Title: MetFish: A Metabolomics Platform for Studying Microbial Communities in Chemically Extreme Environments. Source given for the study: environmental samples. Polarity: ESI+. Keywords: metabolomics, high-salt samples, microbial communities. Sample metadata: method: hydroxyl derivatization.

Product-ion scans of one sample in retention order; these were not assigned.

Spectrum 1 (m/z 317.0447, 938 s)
(88.0222, 1.00);(118.0657, 0.03);(119.9941, 0.33);(151.9660, 0.44);(180.0115, 0.03);(181.0195, 0.26);(196.0430, 0.50);(197.0487, 0.06)

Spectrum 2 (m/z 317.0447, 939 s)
(88.0222, 1.00);(118.0656, 0.03);(119.9940, 0.34);(151.9660, 0.52);(181.0195, 0.29);(196.0431, 0.54);(197.0489, 0.05)

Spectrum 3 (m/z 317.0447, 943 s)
(88.0222, 1.00);(118.0657, 0.03);(119.9941, 0.31);(151.9660, 0.47);(181.0195, 0.26);(196.0431, 0.46);(197.0485, 0.04)

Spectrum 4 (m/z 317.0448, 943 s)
(88.0222, 1.00);(119.9941, 0.32);(151.9660, 0.48);(180.0119, 0.03);(181.0194, 0.25);(196.0430, 0.50);(197.0486, 0.05)

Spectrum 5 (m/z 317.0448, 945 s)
(88.0222, 1.00);(118.0655, 0.03);(119.9941, 0.35);(151.9660, 0.45);(181.0195, 0.26);(196.0431, 0.49);(197.0489, 0.04)

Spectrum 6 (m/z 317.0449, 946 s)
(88.0222, 1.00);(119.9941, 0.34);(151.9660, 0.48);(180.0112, 0.03);(181.0195, 0.27);(196.0431, 0.48);(197.0494, 0.05)

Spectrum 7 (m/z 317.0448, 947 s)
(88.0222, 1.00);(119.9941, 0.34);(151.9660, 0.46);(180.0114, 0.03);(181.0195, 0.25);(196.0431, 0.47);(197.0497, 0.05)

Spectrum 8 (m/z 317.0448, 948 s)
(88.0222, 1.00);(119.9941, 0.34);(151.9660, 0.49);(180.0116, 0.04);(181.0196, 0.28);(196.0431, 0.52);(197.0484, 0.04)

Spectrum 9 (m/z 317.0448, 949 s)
(88.0222, 1.00);(118.0657, 0.03);(119.9941, 0.37);(151.9660, 0.50);(180.0117, 0.04);(181.0195, 0.27);(196.0431, 0.48);(197.0493, 0.05)

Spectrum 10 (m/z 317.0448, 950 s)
(88.0222, 1.00);(118.0655, 0.03);(119.9941, 0.34);(151.9660, 0.45);(180.0121, 0.03);(181.0195, 0.26);(196.0431, 0.49);(197.0477, 0.04)

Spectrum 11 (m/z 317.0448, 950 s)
(88.0223, 1.00);(118.0658, 0.03);(119.9941, 0.38);(151.9660, 0.51);(180.0114, 0.03);(181.0195, 0.28);(196.0431, 0.56);(197.0484, 0.05)

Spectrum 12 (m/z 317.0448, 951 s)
(88.0222, 1.00);(118.0653, 0.03);(119.9941, 0.33);(151.9660, 0.48);(181.0195, 0.25);(196.0431, 0.47);(197.0488, 0.05)

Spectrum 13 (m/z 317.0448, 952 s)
(88.0222, 1.00);(118.0657, 0.03);(119.9940, 0.35);(151.9659, 0.47);(181.0194, 0.29);(196.0430, 0.51);(197.0494, 0.04)

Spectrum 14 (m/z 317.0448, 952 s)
(88.0222, 1.00);(119.9940, 0.34);(151.9660, 0.47);(180.0116, 0.03);(181.0194, 0.26);(196.0430, 0.49);(197.0480, 0.04)

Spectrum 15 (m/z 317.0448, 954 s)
(88.0222, 1.00);(118.0656, 0.04);(119.9941, 0.34);(151.9660, 0.47);(180.0118, 0.04);(181.0195, 0.27);(196.0431, 0.50);(197.0498, 0.05)

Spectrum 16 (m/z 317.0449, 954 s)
(88.0222, 1.00);(119.9941, 0.33);(151.9660, 0.54);(181.0195, 0.26);(196.0431, 0.49);(197.0506, 0.05)

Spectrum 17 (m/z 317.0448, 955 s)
(88.0222, 1.00);(118.0655, 0.03);(119.9940, 0.37);(151.9659, 0.47);(180.0121, 0.03);(181.0194, 0.29);(196.0430, 0.49);(197.0487, 0.06)

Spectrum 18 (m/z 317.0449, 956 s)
(88.0222, 1.00);(118.0655, 0.03);(119.9940, 0.34);(151.9660, 0.48);(181.0195, 0.25);(196.0430, 0.52);(197.0499, 0.04)

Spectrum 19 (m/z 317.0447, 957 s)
(88.0222, 1.00);(118.0659, 0.03);(119.9940, 0.34);(151.9659, 0.50);(180.0110, 0.03);(181.0195, 0.27);(196.0430, 0.56);(197.0496, 0.05)

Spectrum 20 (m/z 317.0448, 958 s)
(88.0222, 1.00);(118.0656, 0.04);(119.9940, 0.39);(151.9659, 0.50);(181.0194, 0.27);(196.0430, 0.54);(197.0484, 0.05)

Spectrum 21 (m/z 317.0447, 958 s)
(88.0222, 1.00);(118.0657, 0.03);(119.9940, 0.34);(151.9659, 0.49);(181.0194, 0.27);(196.0430, 0.51);(197.0494, 0.05)

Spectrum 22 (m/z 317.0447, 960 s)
(88.0222, 1.00);(118.0654, 0.04);(119.9940, 0.31);(151.9660, 0.48);(181.0195, 0.28);(196.0430, 0.50);(197.0484, 0.05)

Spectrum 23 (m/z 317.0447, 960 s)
(88.0222, 1.00);(119.9940, 0.37);(151.9659, 0.46);(181.0195, 0.28);(196.0430, 0.52);(197.0481, 0.04)

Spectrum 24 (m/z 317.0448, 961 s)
(88.0222, 1.00);(118.0656, 0.03);(119.9941, 0.36);(151.9660, 0.50);(181.0195, 0.28);(196.0431, 0.53);(197.0493, 0.06)

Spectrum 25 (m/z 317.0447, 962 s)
(88.0222, 1.00);(119.9940, 0.31);(151.9660, 0.48);(181.0194, 0.24);(196.0431, 0.47);(197.0484, 0.05)

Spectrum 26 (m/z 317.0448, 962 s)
(88.0222, 1.00);(118.0654, 0.04);(119.9941, 0.32);(151.9660, 0.51);(180.0120, 0.03);(181.0195, 0.25);(196.0431, 0.53);(197.0497, 0.05)

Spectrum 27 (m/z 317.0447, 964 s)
(88.0222, 1.00);(119.9940, 0.33);(151.9660, 0.50);(181.0194, 0.26);(196.0431, 0.47);(197.0488, 0.05)

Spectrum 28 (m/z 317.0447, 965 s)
(88.0222, 1.00);(119.9940, 0.32);(151.9660, 0.48);(180.0116, 0.03);(181.0194, 0.24);(196.0430, 0.47);(197.0485, 0.04)

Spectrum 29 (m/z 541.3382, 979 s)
(166.0865, 0.33);(302.1872, 0.04);(376.2601, 1.00);(377.2640, 0.11)

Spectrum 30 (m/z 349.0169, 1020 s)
(88.0222, 0.48);(134.0604, 0.04);(148.0760, 0.10);(151.9660, 1.00);(170.0181, 0.07);(183.9382, 0.04);(184.0341, 0.03);(195.0353, 0.20);(228.0244, 0.05)

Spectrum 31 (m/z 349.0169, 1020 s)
(88.0222, 0.43);(134.0604, 0.03);(148.0759, 0.10);(151.9660, 1.00);(170.0182, 0.06);(183.9381, 0.04);(184.0339, 0.03);(195.0352, 0.21);(228.0246, 0.05)

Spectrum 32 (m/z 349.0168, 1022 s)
(88.0222, 0.47);(148.0760, 0.09);(151.9660, 1.00);(170.0184, 0.05);(183.9380, 0.05);(195.0352, 0.20);(228.0246, 0.04)

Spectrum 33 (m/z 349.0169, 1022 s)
(88.0222, 0.47);(148.0760, 0.09);(151.9660, 1.00);(170.0186, 0.05);(183.9382, 0.04);(195.0351, 0.19);(228.0247, 0.05)

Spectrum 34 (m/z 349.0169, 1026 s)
(88.0222, 0.42);(148.0760, 0.16);(149.0793, 0.04);(151.9660, 1.00);(170.0183, 0.04);(183.9375, 0.03);(195.0351, 0.19)

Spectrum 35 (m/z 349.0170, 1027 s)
(88.0222, 0.47);(148.0760, 0.16);(149.0797, 0.03);(151.9660, 1.00);(170.0185, 0.06);(183.9383, 0.04);(195.0352, 0.22);(228.0249, 0.03)

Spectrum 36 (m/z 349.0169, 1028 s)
(88.0222, 0.44);(148.0759, 0.16);(149.0796, 0.03);(151.9660, 1.00);(170.0183, 0.04);(183.9380, 0.04);(184.0334, 0.03);(195.0352, 0.20);(228.0246, 0.04)

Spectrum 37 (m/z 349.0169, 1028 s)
(88.0222, 0.44);(148.0760, 0.18);(149.0798, 0.04);(151.9660, 1.00);(170.0184, 0.04);(183.9380, 0.04);(195.0352, 0.20)

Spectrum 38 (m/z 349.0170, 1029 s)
(88.0222, 0.45);(148.0760, 0.19);(149.0797, 0.03);(151.9660, 1.00);(170.0185, 0.03);(183.9381, 0.04);(195.0353, 0.20);(228.0245, 0.04)

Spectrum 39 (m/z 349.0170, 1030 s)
(88.0222, 0.45);(148.0760, 0.19);(149.0797, 0.05);(151.9660, 1.00);(170.0183, 0.04);(183.9385, 0.04);(195.0353, 0.20);(228.0247, 0.04)

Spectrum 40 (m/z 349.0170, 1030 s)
(88.0222, 0.45);(148.0759, 0.21);(149.0798, 0.04);(151.9660, 1.00);(170.0183, 0.04);(183.9381, 0.04);(195.0351, 0.18);(228.0238, 0.04)

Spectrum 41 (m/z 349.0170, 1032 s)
(88.0222, 0.47);(148.0760, 0.30);(149.0795, 0.05);(151.9660, 1.00);(170.0184, 0.05);(183.9382, 0.04);(195.0353, 0.19);(228.0248, 0.03)

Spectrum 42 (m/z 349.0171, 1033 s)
(88.0223, 0.44);(148.0760, 0.33);(149.0797, 0.06);(151.9660, 1.00);(170.0182, 0.04);(183.9379, 0.04);(195.0352, 0.19)

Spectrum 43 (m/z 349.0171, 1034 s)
(88.0222, 0.49);(148.0760, 0.50);(149.0795, 0.06);(151.9660, 1.00);(170.0182, 0.06);(183.9382, 0.04);(195.0353, 0.23)

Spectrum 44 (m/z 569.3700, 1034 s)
(166.0868, 0.05);(194.1179, 0.68);(195.1208, 0.04);(293.1867, 0.04);(302.1871, 0.04);(376.2599, 1.00);(377.2631, 0.12)

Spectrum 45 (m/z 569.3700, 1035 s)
(166.0863, 0.05);(194.1180, 0.71);(195.1208, 0.03);(293.1860, 0.05);(302.1876, 0.05);(376.2601, 1.00);(377.2632, 0.12)

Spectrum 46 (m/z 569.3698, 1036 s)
(166.0863, 0.04);(194.1180, 0.72);(195.1212, 0.03);(293.1857, 0.04);(302.1867, 0.05);(376.2601, 1.00);(377.2631, 0.11)

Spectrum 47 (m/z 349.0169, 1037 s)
(88.0222, 0.31);(148.0760, 1.00);(149.0796, 0.10);(151.9659, 0.68);(195.0355, 0.12)

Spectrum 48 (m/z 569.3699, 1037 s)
(166.0861, 0.03);(194.1180, 0.72);(195.1211, 0.04);(293.1855, 0.03);(302.1868, 0.04);(376.2600, 1.00);(377.2639, 0.11)

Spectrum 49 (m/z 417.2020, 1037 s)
(136.0759, 0.12);(148.0758, 0.06);(164.0708, 0.08);(165.0786, 0.12);(180.0657, 0.16);(192.1021, 0.24);(193.1100, 1.00);(194.1134, 0.07);(208.0970, 0.10)

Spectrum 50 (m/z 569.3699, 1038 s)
(166.0865, 0.05);(194.1179, 0.74);(293.1862, 0.06);(302.1857, 0.05);(376.2601, 1.00);(377.2625, 0.11)

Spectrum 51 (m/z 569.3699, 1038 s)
(166.0863, 0.05);(194.1180, 0.74);(195.1218, 0.04);(302.1863, 0.03);(376.2600, 1.00);(377.2630, 0.11)

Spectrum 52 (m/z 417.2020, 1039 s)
(136.0761, 0.11);(148.0758, 0.04);(164.0710, 0.08);(165.0788, 0.10);(180.0658, 0.10);(192.1022, 0.21);(193.1102, 1.00);(194.1138, 0.06);(208.0977, 0.10)

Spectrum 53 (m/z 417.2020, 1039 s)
(136.0762, 0.13);(148.0762, 0.07);(164.0709, 0.06);(165.0787, 0.06);(180.0660, 0.14);(192.1017, 0.22);(193.1101, 1.00);(194.1134, 0.07);(208.0965, 0.10);(403.1503, 0.04)

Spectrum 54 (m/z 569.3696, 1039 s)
(166.0867, 0.08);(194.1179, 0.69);(376.2600, 1.00);(377.2641, 0.12)

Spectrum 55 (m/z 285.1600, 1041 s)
(188.0706, 0.04);(255.1126, 0.07);(269.1282, 0.03);(270.1360, 1.00);(271.1391, 0.11);(285.1591, 0.66)

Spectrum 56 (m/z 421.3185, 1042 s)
(57.0708, 0.11);(166.0867, 0.30);(183.0354, 0.12);(255.1130, 0.09);(256.0609, 0.24);(256.1205, 0.16);(270.1351, 0.11);(271.1397, 0.09);(376.2603, 1.00);(377.2636, 0.10);(388.1066, 0.17);(391.0927, 0.14);(406.1173, 0.61);(407.1183, 0.11)

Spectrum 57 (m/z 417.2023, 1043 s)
(136.0760, 0.13);(148.0756, 0.05);(164.0708, 0.08);(165.0787, 0.11);(180.0657, 0.16);(192.1022, 0.24);(193.1101, 1.00);(194.1138, 0.06);(208.0973, 0.09)

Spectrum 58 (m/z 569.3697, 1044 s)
(166.0865, 0.04);(194.1179, 0.73);(195.1214, 0.05);(293.1860, 0.04);(302.1869, 0.05);(376.2599, 1.00);(377.2631, 0.12)

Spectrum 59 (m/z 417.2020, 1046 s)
(136.0760, 0.12);(148.0759, 0.05);(164.0708, 0.08);(165.0788, 0.11);(180.0658, 0.15);(192.1022, 0.24);(193.1101, 1.00);(194.1134, 0.04);(208.0972, 0.10)

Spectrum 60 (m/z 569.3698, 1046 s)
(166.0866, 0.05);(194.1180, 0.76);(195.1217, 0.04);(293.1859, 0.04);(302.1868, 0.05);(376.2600, 1.00);(377.2639, 0.11)

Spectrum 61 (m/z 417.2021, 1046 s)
(136.0761, 0.14);(148.0760, 0.04);(164.0708, 0.09);(165.0787, 0.12);(180.0659, 0.15);(192.1023, 0.24);(193.1102, 1.00);(194.1138, 0.06);(208.0970, 0.09)

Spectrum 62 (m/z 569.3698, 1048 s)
(166.0868, 0.04);(194.1180, 0.74);(195.1216, 0.04);(293.1854, 0.04);(302.1865, 0.04);(376.2600, 1.00);(377.2627, 0.11)

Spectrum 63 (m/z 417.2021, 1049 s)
(136.0761, 0.14);(148.0760, 0.06);(164.0709, 0.10);(165.0787, 0.15);(180.0659, 0.16);(192.1023, 0.26);(193.1102, 1.00);(194.1143, 0.05);(208.0976, 0.11)

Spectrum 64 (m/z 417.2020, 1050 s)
(135.0678, 0.03);(136.0760, 0.13);(148.0760, 0.05);(164.0705, 0.08);(165.0788, 0.13);(180.0659, 0.15);(192.1023, 0.26);(193.1102, 1.00);(194.1144, 0.06);(208.0970, 0.11)

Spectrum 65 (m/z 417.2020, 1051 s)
(136.0761, 0.14);(148.0760, 0.05);(164.0708, 0.09);(165.0788, 0.12);(180.0658, 0.14);(192.1024, 0.27);(193.1102, 1.00);(194.1140, 0.06);(208.0973, 0.10)

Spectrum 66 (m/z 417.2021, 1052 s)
(136.0760, 0.15);(148.0762, 0.06);(164.0709, 0.09);(165.0788, 0.13);(180.0657, 0.15);(183.0350, 0.04);(192.1022, 0.25);(193.1102, 1.00);(194.1138, 0.05);(208.0971, 0.11)

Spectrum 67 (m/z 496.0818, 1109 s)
(134.0603, 0.06);(164.0167, 0.17);(178.0326, 1.00);(179.0362, 0.05);(184.0341, 0.03);(191.0641, 0.20);(311.0853, 0.13);(329.0959, 0.10);(450.1416, 0.04)

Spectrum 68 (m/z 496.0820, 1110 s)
(134.0603, 0.07);(164.0167, 0.17);(178.0326, 1.00);(179.0363, 0.04);(191.0641, 0.21);(311.0851, 0.14);(329.0958, 0.11);(450.1415, 0.05)

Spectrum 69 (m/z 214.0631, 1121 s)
(57.0707, 0.03);(155.0504, 0.01);(168.0216, 0.01);(182.0653, 0.03);(186.0325, 0.01);(191.0706, 0.14);(199.0398, 0.43);(200.0437, 0.02);(214.0632, 1.00)

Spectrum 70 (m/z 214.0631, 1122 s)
(57.0707, 0.03);(155.0497, 0.01);(168.0219, 0.02);(182.0652, 0.03);(191.0706, 0.16);(199.0398, 0.45);(200.0434, 0.02);(214.0633, 1.00)

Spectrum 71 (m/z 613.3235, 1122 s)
(57.0707, 1.00);(223.1081, 0.14);(307.1656, 0.60);(308.1690, 0.04)

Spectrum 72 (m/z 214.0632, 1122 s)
(57.0707, 0.02);(182.0653, 0.03);(191.0706, 0.13);(199.0398, 0.40);(200.0437, 0.02);(214.0633, 1.00)

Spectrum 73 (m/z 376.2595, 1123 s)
(57.0707, 0.04);(209.1290, 0.05);(275.1751, 0.02);(292.2023, 0.05);(293.1859, 0.10);(294.1896, 0.01);(302.1863, 0.15);(303.1909, 0.01);(358.2480, 0.03);(376.2600, 1.00)

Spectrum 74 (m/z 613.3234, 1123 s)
(57.0707, 1.00);(223.1080, 0.13);(307.1657, 0.56)

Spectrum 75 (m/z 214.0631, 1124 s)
(57.0708, 0.03);(168.0212, 0.01);(182.0652, 0.04);(186.0323, 0.01);(191.0707, 0.15);(199.0399, 0.44);(200.0436, 0.01);(214.0634, 1.00)

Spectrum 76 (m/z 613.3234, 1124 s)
(57.0707, 1.00);(223.1080, 0.15);(307.1656, 0.60);(308.1689, 0.04)

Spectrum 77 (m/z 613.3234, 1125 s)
(57.0707, 1.00);(223.1079, 0.15);(307.1656, 0.63);(308.1696, 0.04)

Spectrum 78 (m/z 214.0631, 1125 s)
(57.0707, 0.04);(155.0498, 0.01);(182.0652, 0.03);(191.0706, 0.16);(199.0398, 0.43);(200.0437, 0.02);(214.0633, 1.00)

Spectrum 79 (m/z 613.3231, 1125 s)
(57.0707, 1.00);(223.1081, 0.18);(307.1656, 0.66);(308.1692, 0.04)

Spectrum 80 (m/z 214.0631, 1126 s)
(57.0708, 0.05);(168.0207, 0.01);(182.0651, 0.05);(191.0706, 0.23);(199.0398, 0.44);(200.0437, 0.02);(214.0633, 1.00)

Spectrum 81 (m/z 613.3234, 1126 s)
(57.0707, 1.00);(223.1077, 0.13);(307.1656, 0.61);(308.1686, 0.04)

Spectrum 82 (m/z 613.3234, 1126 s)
(57.0707, 1.00);(223.1080, 0.14);(307.1656, 0.58);(308.1677, 0.03)

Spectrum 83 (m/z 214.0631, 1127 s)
(57.0707, 0.03);(173.0598, 0.01);(181.9734, 0.01);(182.0653, 0.04);(186.0319, 0.01);(191.0707, 0.26);(199.0399, 0.22);(200.0430, 0.01);(200.0748, 0.01);(214.0633, 1.00)

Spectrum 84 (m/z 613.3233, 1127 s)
(57.0708, 1.00);(223.1081, 0.15);(307.1658, 0.71);(308.1687, 0.05)

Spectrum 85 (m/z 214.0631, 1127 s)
(57.0707, 0.03);(173.0597, 0.01);(181.9729, 0.01);(182.0650, 0.05);(191.0706, 0.26);(199.0398, 0.24);(200.0435, 0.01);(200.0756, 0.01);(214.0633, 1.00)

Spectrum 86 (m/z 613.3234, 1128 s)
(57.0707, 1.00);(223.1082, 0.14);(307.1657, 0.62);(308.1682, 0.04)

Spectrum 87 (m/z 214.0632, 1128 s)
(57.0707, 0.03);(69.0708, 0.01);(155.0498, 0.01);(173.0585, 0.01);(181.9733, 0.01);(182.0652, 0.06);(186.0321, 0.01);(191.0706, 0.25);(199.0398, 0.24);(200.0440, 0.01);(200.0750, 0.01);(214.0633, 1.00)

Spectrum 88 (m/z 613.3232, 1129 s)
(57.0707, 1.00);(223.1083, 0.16);(307.1656, 0.63);(308.1700, 0.05)

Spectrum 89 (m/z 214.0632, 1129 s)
(57.0707, 0.03);(69.0707, 0.01);(155.0498, 0.01);(173.0597, 0.01);(181.9734, 0.01);(182.0652, 0.05);(186.0318, 0.01);(191.0706, 0.24);(199.0399, 0.26);(200.0434, 0.01);(200.0747, 0.01);(214.0633, 1.00)

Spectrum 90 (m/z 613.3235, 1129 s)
(57.0707, 1.00);(223.1078, 0.17);(307.1656, 0.62);(308.1690, 0.04)

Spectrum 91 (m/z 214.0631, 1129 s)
(57.0707, 0.03);(69.0707, 0.01);(173.0596, 0.01);(181.9735, 0.02);(182.0651, 0.04);(184.0531, 0.01);(186.0325, 0.01);(191.0706, 0.25);(199.0398, 0.22);(200.0431, 0.01);(200.0763, 0.01);(214.0633, 1.00)
